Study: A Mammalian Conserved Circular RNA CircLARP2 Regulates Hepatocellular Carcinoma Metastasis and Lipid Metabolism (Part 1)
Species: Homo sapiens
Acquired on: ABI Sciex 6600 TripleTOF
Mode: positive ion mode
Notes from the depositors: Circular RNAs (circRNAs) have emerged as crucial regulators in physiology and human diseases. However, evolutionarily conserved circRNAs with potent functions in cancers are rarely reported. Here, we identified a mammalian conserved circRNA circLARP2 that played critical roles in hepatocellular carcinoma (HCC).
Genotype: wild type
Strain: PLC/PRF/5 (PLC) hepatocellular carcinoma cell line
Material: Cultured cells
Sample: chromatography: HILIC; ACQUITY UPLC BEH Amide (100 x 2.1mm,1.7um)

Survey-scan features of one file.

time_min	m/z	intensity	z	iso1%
12.30	1213.7662	2.9e6	1	89
12.30	663.5706	2.4e6	1	60
12.31	1192.8381	2.7e6	-	-
12.31	845.6178	1.8e6	-	-
12.32	847.6655	2.4e6	-	-
12.32	1496.2299	1.9e6	1	91
12.33	825.6856	2.0e7	1	58
12.33	814.6852	1.2e7	1	33
12.33	610.6234	5.4e6	1	39
12.33	629.5102	4.9e6	1	36
12.33	310.3097	4.4e6	1	17
12.33	1522.2435	4.1e6	-	-
12.33	644.5954	2.8e6	1	39
12.33	957.7373	2.0e6	-	-
12.33	1194.8516	1.9e6	1	51
12.33	666.6857	1.7e6	1	67
12.35	649.5150	1.5e7	1	48
12.35	568.5649	1.1e7	1	38
12.35	627.5333	1.1e7	1	42
12.35	626.5859	6.9e6	1	47
12.35	666.5786	4.0e6	1	52
12.35	776.5569	3.8e6	1	57
12.35	587.5473	3.5e6	1	55
12.35	653.5484	2.5e6	1	57
12.35	609.5227	2.0e6	-	-
12.35	785.5857	2.0e6	-	-
12.35	311.2360	1.9e6	-	-
12.35	1054.7050	1.9e6	1	106
12.35	665.4896	1.8e6	-	-
12.35	711.5283	1.8e6	-	-
12.36	1171.7783	2.7e7	1	55
12.36	854.6611	1.3e7	1	59
12.36	1149.7967	9.0e6	1	59
12.36	1180.8467	7.1e6	-	-
12.36	282.2785	5.6e6	1	24
12.36	613.5543	3.5e6	-	-
12.36	550.5547	3.1e6	-	-
12.36	675.5309	2.8e6	-	-
12.36	810.6794	2.5e6	-	-
12.36	614.5574	2.4e6	-	-
12.36	590.5475	2.3e6	-	-
12.36	1131.7839	2.2e6	1	70
12.37	956.7328	3.5e6	-	-
12.37	518.5286	1.9e6	-	-
12.37	718.5374	1.7e6	-	-
12.37	338.3409	1.7e6	-	-
12.39	972.7325	9.0e6	1	59
12.39	612.6066	8.8e6	1	48
12.39	1151.8097	6.4e6	1	64
12.39	644.5602	5.3e6	1	42
12.39	686.6042	1.7e6	1	49
12.40	1179.8432	9.1e6	-	-
12.40	648.6270	6.5e6	1	43
12.40	792.6710	5.2e6	1	56
12.40	672.5905	3.9e6	1	48
12.40	665.5851	3.3e6	-	-
12.40	1181.8497	3.2e6	-	-
12.40	1523.2491	2.3e6	-	-
12.40	600.6062	1.7e6	-	-
12.41	264.2680	1.3e7	1	22
12.41	954.7221	1.1e7	1	57
12.41	646.6116	6.1e6	1	44
12.41	1172.7354	4.2e6	1	87
12.43	773.5861	1.8e7	-	-
12.43	1548.2654	3.1e6	1	103
12.43	669.5442	2.5e6	1	44
12.43	1470.9371	1.9e6	1	61
12.46	604.6014	2.3e7	1	50
12.46	777.6452	2.2e7	-	-
12.46	1090.7592	1.9e7	1	63
12.46	632.5682	6.1e6	-	-
12.46	876.6830	5.2e6	1	50
12.46	686.5702	4.4e6	1	51
12.46	620.5962	3.9e6	-	-
12.46	341.3043	2.9e6	1	36
12.46	587.5933	2.1e6	-	-
12.46	828.5871	2.0e6	1	55
12.46	766.6537	1.8e6	1	36
12.46	1339.8776	1.7e6	-	-
12.46	714.6004	1.7e6	-	-
12.47	916.6769	2.9e7	1	57
12.47	860.6507	7.3e6	1	53
12.47	812.5880	5.6e6	1	40
12.47	691.5257	4.4e6	1	55
12.47	1153.8261	3.4e6	1	74
12.47	928.7053	3.3e6	1	74
12.47	1146.7248	3.2e6	1	74
12.47	586.5907	3.0e6	-	-
12.47	1361.8611	2.6e6	1	54
12.47	821.6157	2.0e6	-	-
12.47	1125.7957	2.0e6	1	74
12.47	795.5679	1.9e6	-	-
12.47	737.5445	1.8e6	1	69
12.48	938.6589	2.3e6	1	77
12.51	872.6482	1.1e7	1	58
12.51	562.5547	1.1e7	1	36
12.51	846.6334	6.8e6	1	47
12.51	602.5469	5.5e6	1	33
12.51	588.5704	3.7e6	-	-
12.51	660.5882	2.0e6	-	-
12.51	628.5625	2.0e6	-	-
12.51	621.5994	1.8e6	-	-
12.51	1335.8462	1.8e6	1	94
12.53	641.5101	1.9e6	1	43
12.55	890.6611	9.5e6	1	49
12.55	787.6377	8.2e6	-	-
12.55	726.5389	7.1e6	1	54
12.55	782.5653	7.1e6	1	47
12.55	563.5378	5.2e6	1	50
12.55	810.5966	3.3e6	-	-
12.55	942.6929	3.2e6	1	71
12.55	580.5651	3.1e6	-	-
12.55	364.2602	2.8e6	1	25
12.55	808.5790	2.3e6	-	-
12.55	667.5263	2.1e6	1	57
12.55	880.6772	1.8e6	-	-
12.56	778.6536	2.1e7	1	52
12.56	819.6496	1.9e7	-	-
12.56	622.6119	1.6e7	1	49
12.56	796.6639	1.2e7	1	59
12.56	616.6009	1.0e7	1	36
12.56	794.6407	7.5e6	1	41
12.56	619.5648	6.2e6	1	48
12.56	761.6234	5.8e6	-	-
12.56	568.5652	4.7e6	1	33
12.56	367.3199	4.7e6	1	23
12.56	841.6493	4.3e6	-	-
12.56	778.5704	3.8e6	1	47
12.56	1434.1243	3.5e6	1	106
12.56	834.6220	2.7e6	1	58
12.56	651.5523	2.6e6	1	48
12.56	709.5135	2.3e6	1	38
12.56	490.3282	1.8e6	-	-
12.57	798.5980	4.5e6	-	-
12.57	1373.8639	2.6e6	1	101
12.57	1504.2005	2.2e6	1	91
12.57	1482.9388	1.9e6	1	74
12.58	828.6887	7.1e6	1	59
12.58	1490.1502	2.3e6	1	99
12.60	666.6379	8.0e6	1	47
12.60	1482.1206	2.6e6	1	112
12.60	1530.2200	1.9e6	1	97
12.61	632.5961	3.3e6	-	-
12.61	1486.1529	2.9e6	1	74
12.61	768.5208	2.5e6	1	50
12.61	799.6012	2.1e6	-	-
12.61	466.3282	2.0e6	-	-
12.61	1510.1530	1.9e6	-	-
12.62	826.6645	2.2e7	1	53
12.62	648.5183	2.2e7	1	47
12.62	625.4424	2.0e7	1	39
12.62	339.2887	1.6e7	1	22
12.62	392.2915	1.6e7	1	23
12.62	1460.1397	1.6e7	1	91
12.62	802.6884	1.3e7	1	28
12.62	614.5858	9.7e6	1	32
12.62	1227.8968	6.2e6	1	83
12.62	1347.8465	5.1e6	1	67
12.62	294.3148	4.8e6	-	-
12.62	792.6340	4.4e6	1	57
12.62	654.5784	3.9e6	1	38
12.62	641.4166	3.7e6	-	-
12.62	1010.6872	3.6e6	1	75
12.62	770.6464	3.1e6	-	-
12.62	393.2263	2.7e6	-	-
12.62	308.2938	2.5e6	-	-
12.62	615.5680	2.3e6	-	-
12.62	590.5852	1.9e6	1	39
12.63	944.7083	9.1e6	1	77
12.63	462.2969	5.6e6	1	27
12.63	1325.8654	3.6e6	1	87
12.63	640.6223	3.1e6	1	49
12.65	603.4607	2.8e7	1	39
12.65	786.6359	2.3e7	-	-
12.65	780.5884	2.1e7	1	46
12.65	612.6070	1.2e7	1	49
12.65	1702.3005	7.4e6	1	103
12.65	1017.7904	5.0e6	1	89
12.65	792.6702	4.8e6	1	50
12.65	1565.2338	4.1e6	1	84
12.65	591.4940	4.0e6	-	-
12.65	831.6930	2.2e6	1	55
12.65	251.1999	1.9e6	-	-
12.65	639.5691	1.8e6	-	-
12.66	1543.2483	1.9e7	1	87
12.66	264.2680	1.8e7	1	15
12.66	862.6663	1.0e7	1	58
12.66	648.6274	1.0e7	1	48
12.66	776.6724	5.6e6	-	-
12.66	839.6316	2.5e6	-	-
12.66	600.6076	2.0e6	-	-
12.69	1588.3207	3.0e6	-	-
12.69	1613.3331	2.9e6	1	108
12.69	897.6367	2.2e6	-	-
12.70	833.1592	3.7e6	2	100
12.70	1546.2565	3.3e6	-	-
12.71	1637.3416	2.8e6	2	125
12.71	203.5466	2.2e6	-	-
12.72	928.7067	2.3e7	1	57
12.72	795.6723	1.9e7	-	-
12.72	1648.3405	5.7e6	1	128
12.72	203.5417	1.9e6	-	-
12.74	604.6012	2.7e7	1	42
12.74	217.9224	2.2e6	-	-
12.75	1655.3382	8.5e6	1	105
12.75	217.9182	2.2e6	-	-
12.77	1624.3300	3.7e6	1	115
12.77	586.5912	3.6e6	-	-
12.77	551.5019	3.0e6	-	-
12.77	1569.2641	2.9e6	-	-
12.77	650.6434	2.8e6	-	-
12.77	393.3353	2.2e6	-	-
12.77	226.1195	2.2e6	-	-
12.77	812.6125	2.1e6	-	-
12.78	1630.3268	1.2e7	1	65
12.78	1599.3188	2.5e6	-	-
12.79	1574.3304	1.4e7	1	132
12.79	615.5692	4.7e6	-	-
12.79	1622.3237	3.0e6	-	-
12.80	892.6765	2.2e7	1	66
12.80	769.6566	9.4e6	1	32
12.80	1604.3133	7.1e6	1	59
12.80	1623.3289	6.4e6	-	-
12.80	1136.8021	6.4e6	1	67
12.80	341.3045	5.4e6	-	-
12.80	968.6994	4.5e6	-	-
12.80	820.1503	3.6e6	-	-
12.80	772.5832	2.1e6	-	-
12.82	751.5781	3.0e6	-	-
12.82	880.6183	2.7e6	-	-
12.83	612.5548	2.1e7	1	43
12.83	313.2730	1.7e7	1	23
12.83	782.6042	1.2e7	1	54
12.83	918.6922	8.5e6	1	43
12.83	662.5703	8.0e6	1	55
12.83	1404.1698	3.6e6	1	75
12.83	848.6145	3.4e6	1	58
12.83	1216.4887	3.2e6	-	-
12.83	640.5790	3.0e6	1	44
12.83	719.5758	2.8e6	-	-
12.83	688.5852	2.4e6	-	-
12.83	863.6736	2.2e6	-	-
12.83	847.6258	2.0e6	-	-
12.83	744.5529	1.7e6	-	-
12.84	825.6192	1.1e7	1	43
12.84	667.5259	4.0e6	-	-
12.84	822.6328	3.2e6	-	-
12.84	1110.7839	3.0e6	1	84
12.84	1213.0372	2.7e6	-	-
12.84	872.6358	2.7e6	-	-
12.84	778.5697	1.8e6	-	-
12.86	633.4839	4.9e6	1	66
12.86	1430.1846	3.0e6	1	104
12.86	877.6378	1.8e6	-	-
12.87	603.5336	2.9e7	1	45
12.87	838.6278	2.7e7	1	48
12.87	638.5705	2.3e7	1	49
12.87	718.5707	6.2e6	-	-
12.87	846.6216	5.8e6	-	-
12.87	750.5762	5.3e6	-	-
12.87	1238.0472	4.0e6	1	80
12.87	1185.7938	3.4e6	1	66
12.87	575.5010	2.9e6	-	-
12.87	621.5450	2.5e6	-	-
12.87	769.5903	1.8e6	-	-
12.87	784.5809	1.7e6	-	-
12.89	864.6428	2.1e7	1	58
12.89	994.7148	8.6e6	1	70
12.89	861.6810	7.2e6	-	-
12.89	796.6180	2.9e6	-	-
12.89	1163.8129	2.7e6	-	-
12.89	720.5877	2.6e6	-	-
12.89	956.7291	2.6e6	-	-
12.89	764.6416	2.5e6	-	-
12.89	734.5649	2.4e6	1	44
12.89	632.5962	1.7e6	-	-
12.90	890.6589	9.2e6	1	55
12.90	820.6562	9.0e6	1	47
12.90	659.4998	8.5e6	1	48
12.90	644.6325	2.5e6	-	-
12.90	808.5806	2.3e6	-	-
12.90	666.6021	2.2e6	-	-
12.91	1148.8012	5.7e6	1	61
12.91	784.6168	2.7e6	-	-
12.91	1264.0638	2.7e6	1	67
12.91	783.5694	2.3e6	-	-
12.92	1456.2031	4.0e6	1	85
12.92	900.6831	2.8e6	1	70
12.92	1170.7837	2.6e6	1	70
12.92	1650.3430	2.0e6	-	-
12.92	582.5809	1.8e6	-	-
12.94	552.5707	3.1e6	1	43
12.94	833.1584	2.0e6	-	-
12.96	771.6376	2.8e6	-	-
12.96	768.5867	2.4e6	-	-
12.96	1649.3457	2.1e6	-	-
12.98	852.6406	7.8e6	1	41
12.98	828.6736	1.9e6	-	-
13.00	1122.7857	2.0e7	1	82
13.00	838.6720	9.8e6	-	-
13.00	618.6170	9.0e6	1	51
13.00	1104.7756	7.5e6	1	67
13.00	782.5652	5.5e6	-	-
13.00	776.5966	5.5e6	1	45
13.00	810.5952	2.1e6	-	-
13.00	668.6532	1.8e6	1	53
13.01	874.6668	2.6e7	1	52
13.01	1144.7675	2.4e7	1	66
13.01	903.6516	5.3e6	1	48
13.01	864.6835	4.7e6	1	60
13.01	896.6482	4.2e6	-	-
13.01	1154.8108	3.5e6	1	65
13.01	897.6395	3.4e6	1	48
13.01	1176.7942	2.9e6	1	75
13.01	790.6608	2.6e6	-	-
13.01	766.5714	2.3e6	-	-
13.01	601.5168	2.0e6	-	-
13.01	1160.7421	1.8e6	-	-
13.03	669.5419	4.1e6	1	35
13.04	788.6569	1.3e7	-	-
13.04	974.7485	1.1e7	1	57
13.04	996.7304	9.3e6	1	56
13.04	634.6123	8.9e6	1	45
13.04	650.6428	8.5e6	1	45
13.04	584.5755	7.7e6	1	47
13.04	658.5521	3.4e6	1	45
13.04	1387.8787	3.1e6	1	69
13.04	656.5949	2.5e6	-	-
13.04	822.5952	2.1e6	1	49
13.04	674.6048	2.0e6	1	61
13.04	664.6331	1.9e6	-	-
13.04	748.5819	1.9e6	1	54
13.06	1518.9370	1.7e6	1	94
13.06	664.5865	1.7e6	-	-
13.08	800.6144	2.6e7	1	51
13.08	616.5627	2.0e7	1	43
13.08	788.6134	1.6e7	-	-
13.08	558.5599	8.3e6	1	40
13.08	824.6518	6.7e6	1	48
13.08	1496.9542	3.8e6	1	75
13.08	804.6460	3.6e6	1	50
13.08	1236.1522	3.4e6	1	89
13.08	1365.8911	3.4e6	1	89
13.08	970.7142	3.1e6	1	66
13.08	608.5962	2.4e6	-	-
13.08	976.7544	2.2e6	-	-
13.08	665.6572	1.9e6	1	54
13.08	895.6367	1.8e6	-	-
13.10	594.5809	2.4e7	1	44
13.10	848.6356	2.3e7	1	44
13.10	744.5879	1.5e7	1	51
13.10	855.7383	1.5e7	1	66
13.10	894.6926	9.0e6	1	58
13.10	282.2785	6.3e6	1	19
13.10	236.2367	6.0e6	1	13
13.10	1426.2374	5.3e6	1	111
13.10	758.5676	4.8e6	1	50
13.10	829.7064	4.7e6	1	30
13.10	520.5081	3.4e6	1	31
13.10	600.6066	3.4e6	1	53
13.10	796.5807	3.1e6	-	-
13.10	466.4979	2.0e6	-	-
13.10	1210.1374	1.8e6	1	55
13.11	1642.3365	2.9e7	1	97
13.11	612.6067	2.8e7	1	46
13.11	850.6299	2.7e7	1	60
13.11	648.6262	2.1e7	1	43
13.11	633.5803	1.2e7	1	54
13.11	659.5961	8.8e6	1	51
13.11	732.5522	8.1e6	-	-
13.11	902.6982	7.9e6	1	70
13.11	948.7329	6.8e6	1	55
13.11	709.6114	5.6e6	1	55
13.11	787.6049	5.6e6	-	-
13.11	782.6045	5.5e6	1	53
13.11	624.6279	5.5e6	1	47
13.11	1620.3539	4.8e6	1	102
13.11	854.7203	4.5e6	-	-
13.11	894.6327	3.3e6	1	33
13.11	703.5739	2.0e6	-	-
13.11	869.7287	1.7e6	-	-
13.12	1616.3211	1.0e7	1	116
13.12	789.6180	6.1e6	-	-
13.12	1263.1745	3.0e6	1	44
13.12	919.6959	2.2e6	-	-
13.12	338.3411	1.9e6	-	-
13.15	1478.2676	8.3e6	1	85
13.16	506.4713	8.9e6	1	37
13.16	1321.8701	5.2e6	1	75
13.16	1118.7897	4.5e6	1	62
13.16	683.5960	4.2e6	1	46
13.16	691.6727	3.3e6	-	-
13.16	1356.9071	3.2e6	1	100
13.16	692.6737	2.5e6	-	-
13.16	251.2000	2.2e6	-	-
13.16	1377.8340	1.7e6	1	108
13.17	463.4474	2.1e7	1	29
13.17	610.5908	1.8e7	1	52
13.17	262.2524	1.8e7	1	22
13.17	830.6618	1.3e7	1	57
